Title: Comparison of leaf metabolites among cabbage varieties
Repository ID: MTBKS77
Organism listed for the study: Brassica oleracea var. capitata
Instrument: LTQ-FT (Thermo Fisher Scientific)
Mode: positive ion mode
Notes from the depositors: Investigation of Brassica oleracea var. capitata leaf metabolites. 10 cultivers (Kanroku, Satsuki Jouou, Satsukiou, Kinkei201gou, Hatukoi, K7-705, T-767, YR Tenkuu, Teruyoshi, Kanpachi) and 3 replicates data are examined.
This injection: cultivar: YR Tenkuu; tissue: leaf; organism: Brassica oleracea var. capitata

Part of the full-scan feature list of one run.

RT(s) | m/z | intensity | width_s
2191 | 266.231 | 5.2e4 | 19
2191 | 995.453 | 4.7e4 | 12
2193 | 235.180 | 4.5e5 | 40
2195 | 639.258 | 7.0e4 | 10
2198 | 476.277 | 8.9e4 | 10
2199 | 726.359 | 1.9e5 | 234
2199 | 380.032 | 1.7e5 | 16
2199 | 253.078 | 9.2e4 | 13
2199 | 379.038 | 8.6e4 | 157
2199 | 294.112 | 8.5e4 | 8
2201 | 253.085 | 6.7e6 | 11
2201 | 253.081 | 1.2e6 | 15
2201 | 254.085 | 1.6e5 | 15
2201 | 861.359 | 6.6e4 | 15
2201 | 505.178 | 4.9e4 | 10
2201 | 1495.743 | 4.8e4 | 18
2203 | 505.164 | 1.5e6 | 11
2203 | 294.112 | 8.2e4 | 7
2206 | 379.038 | 7.6e4 | 7
2209 | 469.353 | 5.4e4 | 10
2214 | 266.232 | 5.5e4 | 59
2216 | 380.032 | 1.7e5 | 25
2216 | 378.039 | 5.1e4 | 26
2217 | 518.323 | 2.3e5 | 12
2224 | 235.180 | 4.5e5 | 25
2228 | 469.353 | 6.1e4 | 21
2229 | 376.042 | 5.7e4 | 103
2231 | 236.184 | 9.5e4 | 9
2233 | 476.277 | 1.0e5 | 10
2235 | 380.032 | 1.7e5 | 23
2238 | 469.353 | 6.3e4 | 20
2240 | 378.040 | 5.1e4 | 12
2247 | 235.180 | 4.2e5 | 12
2254 | 518.324 | 4.2e5 | 12
2259 | 236.184 | 8.3e4 | 8
2261 | 253.086 | 8.0e4 | 7
2261 | 469.353 | 6.1e4 | 30
2268 | 376.042 | 5.4e4 | 29
2270 | 380.032 | 1.7e5 | 21
2270 | 235.176 | 7.4e4 | 28
2272 | 235.180 | 4.5e5 | 18
2286 | 235.180 | 4.7e5 | 14
2286 | 377.041 | 1.1e5 | 506
2297 | 235.180 | 4.5e5 | 19
2297 | 1119.725 | 1.3e5 | 910
2297 | 611.287 | 5.0e4 | 1764
2303 | 266.232 | 4.6e4 | 57
2307 | 376.042 | 5.2e4 | 26
2308 | 253.086 | 5.1e4 | 9
2312 | 378.039 | 5.6e4 | 24
2320 | 235.180 | 4.6e5 | 9
2323 | 380.032 | 1.8e5 | 55
2331 | 235.180 | 4.4e5 | 11
2333 | 478.292 | 9.5e4 | 11
2340 | 380.032 | 1.7e5 | 15
2348 | 378.035 | 5.9e5 | 192
2348 | 235.180 | 4.7e5 | 17
2348 | 380.032 | 1.8e5 | 7
2348 | 469.353 | 6.7e4 | 135
2353 | 236.184 | 1.0e5 | 96
2355 | 540.946 | 9.8e4 | 512
2357 | 520.339 | 1.8e5 | 11
2365 | 378.040 | 5.2e4 | 21
2370 | 376.042 | 5.5e4 | 42
2372 | 235.180 | 4.7e5 | 47
2372 | 478.292 | 1.3e5 | 9
2384 | 236.184 | 1.0e5 | 21
2397 | 520.339 | 3.5e5 | 11
2404 | 235.180 | 4.8e5 | 14
2412 | 378.035 | 5.9e5 | 43
2412 | 380.032 | 1.9e5 | 97
2414 | 236.184 | 1.0e5 | 42
2422 | 376.043 | 5.6e4 | 31
2427 | 235.180 | 4.9e5 | 44
2431 | 432.238 | 5.2e5 | 14
2431 | 1023.485 | 9.7e4 | 14
2431 | 415.207 | 5.8e4 | 14
2431 | 649.384 | 5.2e4 | 12
2433 | 415.211 | 4.7e5 | 12
2433 | 532.290 | 1.4e5 | 17
2433 | 846.443 | 1.3e5 | 10
2433 | 790.242 | 1.2e5 | 14
2433 | 432.225 | 4.5e4 | 12
2436 | 698.535 | 5.4e4 | 8
2438 | 284.331 | 2.1e5 | 10
2438 | 236.184 | 1.1e5 | 17
2439 | 338.341 | 5.2e4 | 31
2448 | 236.184 | 1.1e5 | 21
2452 | 378.035 | 5.9e5 | 35
2460 | 609.291 | 5.1e4 | 160
2463 | 377.041 | 1.2e5 | 49
2467 | 540.612 | 1.2e5 | 881
2471 | 235.180 | 4.8e5 | 17
2475 | 338.341 | 6.7e4 | 41
2478 | 454.292 | 2.0e5 | 11
2482 | 236.184 | 1.2e5 | 41
2484 | 380.032 | 1.9e5 | 52
2486 | 469.353 | 5.7e4 | 116
2504 | 236.184 | 1.1e5 | 49
2506 | 380.032 | 1.7e5 | 11
2510 | 235.180 | 4.9e5 | 7
2510 | 496.339 | 2.2e5 | 14
2515 | 338.341 | 8.1e4 | 102
2518 | 380.032 | 1.8e5 | 15
2524 | 377.041 | 1.1e5 | 34
2530 | 235.180 | 5.1e5 | 18
2531 | 378.035 | 6.2e5 | 96
2539 | 480.308 | 7.0e4 | 9
2542 | 380.032 | 1.9e5 | 22
2544 | 376.042 | 5.7e4 | 17
2548 | 236.184 | 1.0e5 | 13
2550 | 380.032 | 1.9e5 | 23
2557 | 236.184 | 1.2e5 | 27
2575 | 380.032 | 1.9e5 | 15
2575 | 522.355 | 7.2e4 | 15
2576 | 235.180 | 5.2e5 | 63
2580 | 377.041 | 1.2e5 | 104
2590 | 236.184 | 1.1e5 | 53
2598 | 380.032 | 1.8e5 | 15
2613 | 236.184 | 1.1e5 | 8
2618 | 380.032 | 1.9e5 | 25
2618 | 621.271 | 8.4e4 | 71
2618 | 376.042 | 6.5e4 | 21
2622 | 378.041 | 6.1e4 | 11
2624 | 235.183 | 8.2e4 | 8
2628 | 235.180 | 5.1e5 | 25
2632 | 380.032 | 2.0e5 | 10
2637 | 235.180 | 5.2e5 | 9
2645 | 378.035 | 6.6e5 | 93
2651 | 236.184 | 1.1e5 | 17
2655 | 932.631 | 5.7e4 | 114
2665 | 378.035 | 6.6e5 | 19
2676 | 236.184 | 1.2e5 | 50
2682 | 378.035 | 6.6e5 | 10
2682 | 380.032 | 2.0e5 | 33
2682 | 236.184 | 1.2e5 | 20
2691 | 378.035 | 6.3e5 | 8
2693 | 614.486 | 7.5e4 | 68
2697 | 954.615 | 2.6e5 | 64
2703 | 937.589 | 4.7e4 | 70
2705 | 378.035 | 6.5e5 | 14
2705 | 235.180 | 5.5e5 | 43
2705 | 613.482 | 2.5e5 | 62
2705 | 380.032 | 1.9e5 | 12
2713 | 775.536 | 7.4e4 | 60
2719 | 235.180 | 5.5e5 | 16
2721 | 378.035 | 6.8e5 | 25
2723 | 380.032 | 2.0e5 | 21
2724 | 377.041 | 1.3e5 | 132
2732 | 236.184 | 1.2e5 | 41
2738 | 378.035 | 7.0e5 | 8
2744 | 378.035 | 6.7e5 | 8
2744 | 235.180 | 5.7e5 | 16
2744 | 716.567 | 1.4e5 | 65
2746 | 380.032 | 2.1e5 | 21
2754 | 235.180 | 5.4e5 | 13
2754 | 379.038 | 1.0e5 | 71
2758 | 376.034 | 1.3e5 | 2157
2759 | 380.032 | 2.0e5 | 30
2759 | 236.184 | 1.3e5 | 23
2765 | 376.043 | 7.0e4 | 9
2765 | 756.554 | 5.2e4 | 152
2778 | 235.180 | 5.2e5 | 19
2784 | 236.184 | 1.2e5 | 24
2793 | 380.032 | 2.1e5 | 11
2795 | 236.184 | 1.1e5 | 17
2801 | 378.035 | 7.1e5 | 73
2801 | 380.032 | 2.1e5 | 17
2806 | 377.041 | 1.4e5 | 75
2808 | 236.184 | 1.2e5 | 44
2808 | 381.035 | 5.2e4 | 30
2823 | 380.032 | 2.0e5 | 14
2824 | 554.176 | 6.9e4 | 310
2839 | 236.184 | 1.3e5 | 23
2841 | 380.032 | 2.1e5 | 16
2842 | 378.035 | 6.8e5 | 7
2844 | 235.180 | 5.8e5 | 64
2846 | 380.032 | 2.1e5 | 11
2848 | 378.035 | 7.1e5 | 14
2860 | 235.180 | 5.7e5 | 27
2860 | 380.032 | 2.2e5 | 43
2864 | 1123.715 | 4.6e4 | 18
2876 | 378.035 | 7.2e5 | 12
2883 | 235.180 | 5.7e5 | 20
2900 | 540.612 | 7.7e4 | 24
2905 | 378.035 | 7.5e5 | 27
2905 | 380.032 | 2.2e5 | 13
2907 | 540.612 | 7.4e4 | 80
2916 | 378.035 | 7.3e5 | 9
2918 | 235.180 | 5.5e5 | 7
2921 | 378.035 | 7.5e5 | 22
2923 | 716.567 | 5.1e5 | 58
2925 | 716.535 | 6.1e4 | 51
2930 | 377.041 | 1.4e5 | 104
2930 | 376.043 | 7.6e4 | 11
2934 | 235.180 | 6.0e5 | 36
2934 | 236.184 | 1.4e5 | 74
2936 | 540.946 | 6.1e4 | 62
2945 | 378.035 | 7.7e5 | 22
2947 | 377.041 | 1.4e5 | 7
2954 | 380.032 | 2.2e5 | 58
2967 | 377.041 | 1.4e5 | 20
2976 | 378.035 | 7.6e5 | 18
2977 | 377.041 | 1.4e5 | 13
2979 | 235.180 | 6.0e5 | 15
2994 | 764.515 | 4.6e4 | 36
2995 | 769.487 | 8.4e4 | 36
2997 | 585.451 | 2.8e5 | 27
2997 | 747.505 | 1.0e5 | 28
2999 | 376.038 | 8.9e5 | 1769
2999 | 764.531 | 4.0e5 | 32
2999 | 1355.779 | 5.8e4 | 28
2999 | 381.035 | 5.0e4 | 27
3002 | 586.455 | 1.1e5 | 27
3004 | 235.180 | 6.4e5 | 18
3006 | 380.032 | 2.3e5 | 41
3006 | 379.038 | 1.1e5 | 55
3006 | 764.492 | 5.1e4 | 34
3015 | 378.035 | 7.9e5 | 47
3015 | 377.041 | 1.5e5 | 22
3015 | 236.184 | 1.4e5 | 92
3015 | 376.043 | 9.0e4 | 40
3017 | 380.032 | 2.3e5 | 17
3021 | 236.184 | 1.4e5 | 9
3028 | 379.038 | 1.1e5 | 24
3032 | 732.529 | 1.3e5 | 31
3035 | 732.562 | 1.1e6 | 35
3035 | 378.035 | 7.7e5 | 13
3035 | 380.032 | 2.3e5 | 15
3039 | 236.184 | 1.3e5 | 11
3043 | 381.035 | 4.6e4 | 26
3045 | 378.035 | 8.1e5 | 7
3045 | 628.194 | 7.4e4 | 404
3050 | 379.038 | 1.2e5 | 34
3054 | 381.035 | 4.9e4 | 13
3061 | 235.180 | 6.3e5 | 22
3061 | 236.184 | 1.3e5 | 7
3066 | 1140.657 | 1.1e5 | 513
3068 | 378.035 | 8.5e5 | 32
3068 | 380.032 | 2.4e5 | 31
3068 | 377.041 | 1.7e5 | 64
3068 | 768.563 | 1.1e5 | 25
3075 | 236.184 | 1.3e5 | 9
3075 | 379.038 | 1.1e5 | 7
3082 | 378.035 | 7.8e5 | 7
3086 | 732.529 | 1.0e5 | 36
3088 | 380.032 | 2.5e5 | 32
3090 | 732.562 | 9.2e5 | 36
3091 | 236.184 | 1.5e5 | 76
3093 | 378.035 | 8.3e5 | 11
3093 | 376.042 | 9.8e4 | 88
3093 | 732.580 | 7.5e4 | 29
3099 | 235.180 | 7.0e5 | 36
3100 | 377.041 | 1.6e5 | 21
3111 | 376.038 | 1.1e6 | 168
3111 | 380.032 | 2.7e5 | 21
3116 | 235.180 | 7.0e5 | 35
3120 | 308.000 | 5.0e4 | 25
3122 | 391.284 | 1.1e5 | 16
3128 | 609.269 | 4.5e4 | 46
3130 | 391.284 | 8.3e4 | 12
3132 | 956.631 | 1.6e5 | 28
3132 | 377.041 | 1.4e5 | 7
3134 | 380.032 | 2.5e5 | 29
3135 | 615.498 | 5.2e4 | 23
3137 | 377.041 | 1.5e5 | 22
3153 | 842.673 | 1.6e5 | 68
3156 | 1105.668 | 5.0e4 | 341
3159 | 1124.683 | 7.8e5 | 386
3161 | 377.041 | 1.3e5 | 14
3161 | 1216.571 | 5.5e4 | 27
3164 | 608.307 | 8.4e4 | 29
3167 | 607.269 | 2.9e5 | 25
3167 | 236.184 | 1.4e5 | 45
3167 | 724.372 | 1.2e5 | 27
3167 | 607.249 | 8.0e4 | 21
3167 | 1213.579 | 5.7e4 | 17
3169 | 607.291 | 2.7e6 | 30
3169 | 1125.687 | 2.8e5 | 350
3172 | 376.038 | 7.3e5 | 5
3172 | 725.375 | 5.4e4 | 22
3173 | 794.578 | 9.0e4 | 30
3175 | 235.180 | 6.3e5 | 14
3175 | 1141.660 | 4.6e4 | 471
3177 | 376.038 | 8.3e5 | 6
3177 | 1123.753 | 5.4e4 | 274
3183 | 376.038 | 8.7e5 | 43
3183 | 1123.607 | 1.3e5 | 352
3183 | 381.035 | 5.2e4 | 39
3188 | 1139.654 | 1.5e5 | 513
3189 | 1126.690 | 7.6e4 | 305
3198 | 236.184 | 1.2e5 | 12
3203 | 1123.680 | 1.2e6 | 408
3203 | 235.180 | 5.9e5 | 21
3203 | 816.657 | 7.2e4 | 55
3207 | 726.360 | 7.9e5 | 205
3209 | 378.035 | 7.5e5 | 21
3209 | 236.184 | 1.3e5 | 14
3214 | 235.180 | 6.1e5 | 14
3214 | 726.327 | 9.7e4 | 170
3217 | 235.165 | 7.7e4 | 43
3220 | 378.035 | 7.3e5 | 38
3220 | 727.363 | 2.9e5 | 211
3220 | 1124.610 | 8.3e4 | 314
3230 | 236.184 | 1.3e5 | 25
3233 | 377.041 | 1.3e5 | 24
3244 | 379.038 | 1.0e5 | 92
3246 | 235.180 | 5.9e5 | 21
3247 | 380.032 | 2.1e5 | 86
3247 | 235.165 | 7.4e4 | 25
3249 | 376.038 | 8.2e5 | 41
3250 | 235.166 | 6.1e4 | 6
3255 | 235.165 | 6.9e4 | 39
3260 | 236.184 | 1.3e5 | 51
3262 | 376.039 | 8.0e5 | 10
3262 | 378.035 | 7.0e5 | 28
3262 | 380.032 | 2.1e5 | 25
3265 | 771.503 | 4.9e4 | 31
3267 | 235.180 | 6.1e5 | 15
3267 | 766.547 | 1.6e5 | 30
3267 | 282.279 | 1.1e5 | 12
3268 | 282.279 | 9.0e4 | 14
3277 | 235.180 | 5.7e5 | 9
3288 | 380.032 | 2.0e5 | 20
3291 | 378.035 | 6.9e5 | 16
3297 | 842.672 | 5.7e4 | 25
3304 | 609.280 | 2.4e6 | 16
3304 | 376.038 | 1.5e6 | 10
3304 | 235.180 | 8.2e5 | 8
3304 | 540.612 | 5.6e5 | 13
3304 | 1101.699 | 5.1e5 | 13
3304 | 811.420 | 3.7e5 | 18
3304 | 380.032 | 3.6e5 | 11
3304 | 609.258 | 3.3e5 | 15
3304 | 376.034 | 2.9e5 | 8
3304 | 376.029 | 2.0e5 | 8
3304 | 810.374 | 1.8e5 | 16
3304 | 551.352 | 1.0e5 | 11
3304 | 625.276 | 7.9e4 | 16
3304 | 1080.556 | 5.5e4 | 13
3305 | 307.999 | 2.6e5 | 8
3305 | 810.399 | 1.6e5 | 15
3305 | 1361.265 | 7.6e4 | 19
3305 | 818.414 | 6.5e4 | 25
3307 | 311.994 | 8.8e4 | 6
3307 | 311.001 | 6.4e4 | 6
3307 | 1080.889 | 4.6e4 | 11
3308 | 308.001 | 6.9e5 | 8
3310 | 810.416 | 9.0e5 | 18
3310 | 811.921 | 1.1e5 | 25
3310 | 609.238 | 6.8e4 | 14
3310 | 378.043 | 6.7e4 | 16
3310 | 818.916 | 5.4e4 | 21
3310 | 1360.763 | 4.9e4 | 16
3310 | 1114.555 | 4.8e4 | 14
3312 | 810.437 | 6.2e4 | 27
3313 | 236.184 | 8.6e4 | 6
3319 | 309.004 | 7.2e4 | 18
3321 | 609.269 | 1.0e5 | 27
3321 | 309.995 | 9.7e4 | 18
3321 | 307.994 | 8.5e4 | 14
3321 | 265.954 | 4.6e4 | 11
3328 | 376.038 | 1.4e5 | 75
3331 | 235.180 | 1.9e5 | 28
3336 | 309.004 | 5.1e4 | 12
3345 | 311.001 | 4.9e4 | 12
3364 | 309.004 | 6.9e4 | 23
3364 | 267.951 | 4.6e4 | 17
3368 | 308.001 | 6.1e5 | 26
3368 | 235.180 | 2.5e5 | 9
3368 | 311.995 | 1.5e5 | 11
3368 | 378.035 | 8.9e4 | 6
3368 | 311.001 | 8.2e4 | 32
3368 | 265.954 | 5.3e4 | 45
3375 | 235.180 | 1.8e5 | 6
3375 | 311.995 | 1.0e5 | 6
3375 | 378.035 | 6.1e4 | 6
3392 | 311.995 | 1.1e5 | 20
3392 | 376.038 | 8.6e4 | 6
3393 | 378.035 | 7.1e4 | 20
3403 | 376.038 | 6.2e4 | 11
3403 | 378.035 | 5.5e4 | 14
3404 | 311.995 | 8.9e4 | 13
3411 | 376.038 | 4.8e4 | 6
3414 | 309.004 | 4.6e4 | 14
